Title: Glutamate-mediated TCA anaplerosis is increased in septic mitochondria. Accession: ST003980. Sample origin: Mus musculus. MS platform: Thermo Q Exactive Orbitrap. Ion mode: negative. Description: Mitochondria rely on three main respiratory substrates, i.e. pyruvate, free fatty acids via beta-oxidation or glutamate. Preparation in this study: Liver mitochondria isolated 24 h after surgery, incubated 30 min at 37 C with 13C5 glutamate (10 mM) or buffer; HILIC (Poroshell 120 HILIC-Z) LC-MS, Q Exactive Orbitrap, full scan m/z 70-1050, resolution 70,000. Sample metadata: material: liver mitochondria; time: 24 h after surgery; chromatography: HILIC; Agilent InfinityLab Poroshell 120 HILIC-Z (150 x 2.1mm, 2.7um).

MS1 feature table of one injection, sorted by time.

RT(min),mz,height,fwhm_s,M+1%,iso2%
28.91,125.097,8.4e5,10,-,-
28.91,531.334,2.3e5,5,40,-
28.92,317.140,4.1e5,5,21,-
28.92,256.244,2.7e5,12,-,-
28.93,387.253,3.2e5,36,21,-
28.94,347.235,2.7e6,5,19,3
28.94,194.119,1.0e6,5,13,-
28.94,241.182,6.3e5,9,-,-
28.94,338.271,5.9e5,6,25,-
28.94,256.230,3.1e5,10,-,-
28.95,409.308,7.6e5,6,27,-
28.96,297.112,1.3e6,6,12,11
28.96,337.287,3.3e5,7,24,-
28.96,263.166,2.8e5,6,-,-
28.96,355.297,2.0e5,7,-,-
28.97,283.138,8.3e5,9,17,-
28.99,393.219,2.6e5,6,32,-
29.00,220.135,3.5e5,5,-,-
29.00,287.235,1.9e5,9,-,-
29.01,297.048,2.6e5,5,-,-
29.02,400.217,6.5e5,6,23,-
29.02,296.224,2.4e5,6,-,-
29.03,306.253,2.4e6,31,10,-
29.03,371.329,2.0e6,10,24,-
29.03,581.367,1.5e6,192,-,-
29.03,313.079,7.3e5,6,-,-
29.03,358.261,6.5e5,7,20,-
29.03,227.214,5.2e5,8,13,-
29.03,254.250,2.9e5,6,-,-
29.03,354.266,2.1e5,8,-,-
29.04,285.208,9.8e5,8,-,-
29.04,257.132,3.8e5,7,-,-
29.05,149.061,3.6e5,8,-,-
29.06,352.250,5.3e5,7,23,-
29.06,441.371,5.0e5,7,27,-
29.07,477.396,4.9e5,8,-,-
29.07,287.224,3.1e5,8,-,-
29.07,286.211,1.9e5,7,-,-
29.08,238.146,6.3e5,6,14,-
29.08,302.234,4.7e5,6,19,-
29.08,129.092,2.1e5,8,-,-
29.09,256.230,2.2e5,8,-,-
29.10,220.147,2.0e5,8,-,-
29.12,358.239,2.0e6,7,22,-
29.12,419.233,1.9e5,6,-,-
29.13,383.256,1.8e6,7,22,-
29.13,359.085,2.7e5,5,-,-
29.13,607.507,3.6e5,6,46,-
29.14,128.108,1.6e6,7,8,-
29.14,315.255,1.0e6,7,20,-
29.14,361.250,3.3e5,6,25,-
29.14,229.181,2.4e5,8,-,-
29.15,222.151,1.1e6,7,14,-
29.16,255.227,1.0e6,13,19,-
29.16,208.135,2.0e5,9,-,-
29.17,415.330,2.0e5,5,-,-
29.18,481.282,4.3e5,5,31,-
29.18,269.213,3.0e5,9,-,-
29.19,361.239,1.3e6,6,28,-
29.19,415.355,3.7e5,15,-,-
29.19,355.309,2.7e5,5,-,-
29.20,423.324,7.0e5,7,26,-
29.20,306.208,2.0e5,6,-,-
29.21,354.175,1.6e6,5,20,-
29.22,522.454,2.2e5,6,35,-
29.22,371.292,1.9e5,8,-,-
29.23,326.234,6.2e5,6,19,-
29.23,266.213,5.2e5,8,14,-
29.23,241.182,4.2e5,6,-,-
29.23,365.282,3.1e5,8,-,-
29.23,400.218,2.2e5,6,-,-
29.24,233.155,1.9e6,2,-,-
29.26,354.266,4.6e5,5,21,-
29.26,251.166,3.7e5,7,19,-
29.29,371.329,1.7e6,6,23,-
29.31,129.092,2.4e5,6,-,-
29.32,369.277,6.6e5,6,24,-
29.32,243.191,6.2e5,5,15,-
29.33,288.219,7.9e5,5,14,-
29.33,337.287,3.8e5,9,-,-
29.33,228.161,3.5e5,11,-,-
29.34,297.154,4.7e6,5,-,-
29.34,399.324,4.8e5,16,-,-
29.36,263.894,2.1e5,3,-,-
29.36,266.413,2.0e5,3,-,-
29.37,732.511,6.5e5,3,42,-
29.37,529.354,4.3e5,4,-,-
29.37,597.424,3.4e5,5,35,-
29.37,660.455,3.1e5,3,53,-
29.37,553.286,3.0e5,3,-,-
29.37,531.304,2.9e5,4,30,-
29.37,429.155,2.7e5,5,-,-
29.37,760.479,2.3e5,5,47,-
29.38,96.960,3.1e6,3,-,-
29.38,347.152,2.7e6,5,18,5
29.38,79.957,7.9e5,3,-,-
29.38,716.517,4.3e5,3,40,-
29.38,786.494,3.5e5,5,39,-
29.38,95.952,3.3e5,5,-,-
29.38,502.335,3.1e5,3,-,-
29.38,319.157,2.5e5,4,-,-
29.38,79.956,2.4e5,5,-,-
29.39,281.213,4.2e5,7,25,-
29.39,350.126,2.0e5,5,-,-
29.39,375.266,3.5e5,5,23,-
29.40,302.234,2.1e6,5,16,-
29.42,309.154,8.9e5,14,-,-
29.42,356.191,3.3e5,5,-,-
29.45,415.319,2.3e5,6,-,-
29.46,299.235,3.8e5,9,-,-
29.47,392.293,9.6e5,27,-,-
29.47,415.355,5.7e5,8,25,-
29.48,214.182,1.9e6,210,-,-
29.48,479.387,3.5e5,8,34,-
29.49,142.124,9.8e5,8,-,-
29.49,346.261,9.7e5,7,17,-
29.50,429.371,4.0e5,8,25,-
29.51,269.213,2.3e6,10,17,-
29.54,247.171,6.8e5,7,19,-
29.54,372.255,3.6e5,7,-,-
29.54,344.245,2.6e5,13,-,-
29.55,87.045,4.6e6,49,-,-
29.55,379.157,6.4e5,10,-,-
29.55,653.469,4.7e5,5,40,-
29.55,183.012,3.6e5,9,-,-
29.56,315.255,1.6e6,6,16,-
29.56,256.240,1.1e6,6,15,-
29.56,418.305,7.9e5,6,17,-
29.56,212.166,6.4e5,12,14,-
29.56,313.239,6.0e5,6,20,-
29.56,515.419,4.9e5,5,32,-
29.56,393.282,4.8e5,5,-,-
29.56,459.356,2.5e5,6,22,-
29.56,582.461,2.4e5,5,31,-
29.56,611.549,2.3e5,5,33,-
29.57,302.234,7.2e5,5,15,-
29.57,401.315,2.5e5,6,-,-
29.57,371.293,2.4e5,21,-,-
29.59,197.155,1.8e6,7,13,-
29.61,333.256,4.5e5,6,26,-
29.61,268.193,2.1e5,7,-,-
29.62,369.277,1.1e6,7,22,-
29.62,311.224,2.5e5,6,-,-
29.63,267.197,2.2e6,5,16,-
29.63,402.233,6.0e5,5,25,-
29.63,277.182,3.5e5,11,-,-
29.64,401.340,1.2e6,8,25,-
29.66,299.224,5.1e5,5,17,-
29.66,291.197,3.4e5,6,-,-
29.66,324.255,2.1e5,8,-,-
29.67,185.155,2.4e6,6,13,-
29.67,181.010,2.4e5,70,-,-
29.68,266.213,4.0e6,5,-,-
29.68,317.213,4.8e5,8,18,-
29.70,457.402,1.6e6,20,28,4
29.71,245.155,2.6e5,5,-,-
29.72,266.213,4.6e6,7,18,1
29.72,265.229,2.4e5,8,-,-
29.72,348.240,2.4e5,7,-,-
29.73,554.348,3.1e6,97,-,-
29.73,257.240,2.4e5,6,-,-
29.73,352.250,2.2e5,11,-,-
29.74,417.277,2.1e5,7,25,-
29.76,271.229,2.6e6,12,16,-
29.76,359.256,8.2e5,7,22,-
29.76,299.235,4.1e5,8,17,19
29.76,257.241,2.1e5,3,-,-
29.78,243.197,2.8e6,6,16,-
29.78,309.175,2.1e6,2,-,-
29.78,555.351,9.0e5,90,-,-
29.78,414.302,6.4e5,5,-,-
29.78,429.371,2.7e5,7,-,-
29.78,353.282,2.3e5,8,-,-
29.79,299.271,2.6e5,28,-,-
29.81,221.155,1.6e6,8,14,-
29.81,389.282,2.8e5,5,31,-
29.81,483.313,2.0e5,6,47,-
29.82,257.241,2.0e5,5,-,-
29.83,417.335,8.3e5,12,25,-
29.83,349.166,3.9e5,5,24,-
29.83,319.229,3.6e5,9,24,-
29.83,293.249,2.4e5,20,-,-
29.84,346.261,4.6e5,8,20,-
29.84,277.185,3.7e5,7,-,-
29.84,365.247,2.3e5,12,-,-
29.85,210.150,4.3e6,85,-,-
29.85,365.282,2.5e5,6,-,-
29.86,389.292,2.7e6,13,23,-
29.86,293.213,8.5e5,6,17,-
29.86,401.259,2.7e5,6,-,-
29.87,425.303,1.3e6,6,27,-
29.89,287.224,4.8e5,10,18,-
29.90,415.319,3.1e5,10,23,-
29.90,323.235,2.9e5,6,-,-
29.91,279.164,7.6e5,5,18,-
29.91,279.146,3.0e5,8,-,-
29.94,295.229,4.5e6,6,20,-
29.94,278.225,4.7e5,6,14,-
29.94,359.256,4.3e5,6,-,-
29.94,257.155,2.5e5,6,-,-
